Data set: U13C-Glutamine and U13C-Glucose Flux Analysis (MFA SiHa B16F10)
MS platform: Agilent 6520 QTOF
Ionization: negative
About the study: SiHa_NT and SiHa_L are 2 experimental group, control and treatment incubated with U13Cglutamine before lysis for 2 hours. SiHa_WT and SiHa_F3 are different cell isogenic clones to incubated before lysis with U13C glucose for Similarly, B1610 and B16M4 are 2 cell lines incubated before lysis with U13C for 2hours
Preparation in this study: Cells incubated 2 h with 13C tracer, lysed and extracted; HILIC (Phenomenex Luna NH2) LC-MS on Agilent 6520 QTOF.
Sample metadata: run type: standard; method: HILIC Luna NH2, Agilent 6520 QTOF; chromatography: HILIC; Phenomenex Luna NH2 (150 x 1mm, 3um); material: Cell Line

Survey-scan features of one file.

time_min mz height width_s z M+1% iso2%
31.76 551.320 1.1e3 48 - - -
31.79 363.823 2.1e3 13 - - -
31.79 551.771 1.9e3 39 - - -
31.79 267.196 1.9e3 51 - - -
31.79 355.857 1.4e3 101 - - -
31.79 588.259 1.1e3 14 - - -
31.81 552.773 1.6e3 78 - - -
31.81 335.908 1.1e3 13 - - -
31.81 499.299 1.1e3 17 - - -
31.82 275.881 2.2e3 94 - - -
31.82 285.045 1.8e3 7 - - -
31.82 330.015 1.1e3 11 - - -
31.84 295.159 1.5e3 43 - - -
31.84 534.809 1.2e3 57 - - -
31.84 514.327 1.2e3 20 - - -
31.84 525.303 1.1e3 18 - - -
31.84 470.255 1.1e3 18 - - -
31.86 467.303 1.9e3 37 - - -
31.86 268.088 1.2e3 34 - - -
31.89 631.223 1.3e3 12 1 61 -
31.89 547.216 1.2e3 13 - - -
31.92 683.174 1.7e3 83 - - -
31.92 311.169 1.4e3 18 - - -
31.92 554.211 1.2e3 10 1 54 -
31.94 287.226 2.3e3 8 - - -
31.94 649.220 1.8e3 24 - - -
31.94 325.022 1.5e3 16 - - -
31.94 483.293 1.3e3 19 - - -
31.94 267.144 1.2e3 14 - - -
31.94 330.019 1.1e3 5 - - -
31.96 571.247 2.8e3 81 - - -
31.96 284.266 1.2e3 20 - - -
31.96 271.886 1.2e3 28 - - -
31.96 443.180 1.1e3 12 - - -
31.99 454.272 1.2e3 11 - - -
32.01 485.257 2.6e3 92 - - -
32.01 372.950 2.6e3 41 - - -
32.01 271.088 1.9e3 11 - - -
32.01 458.235 1.5e3 27 - - -
32.01 583.324 1.1e3 13 - - -
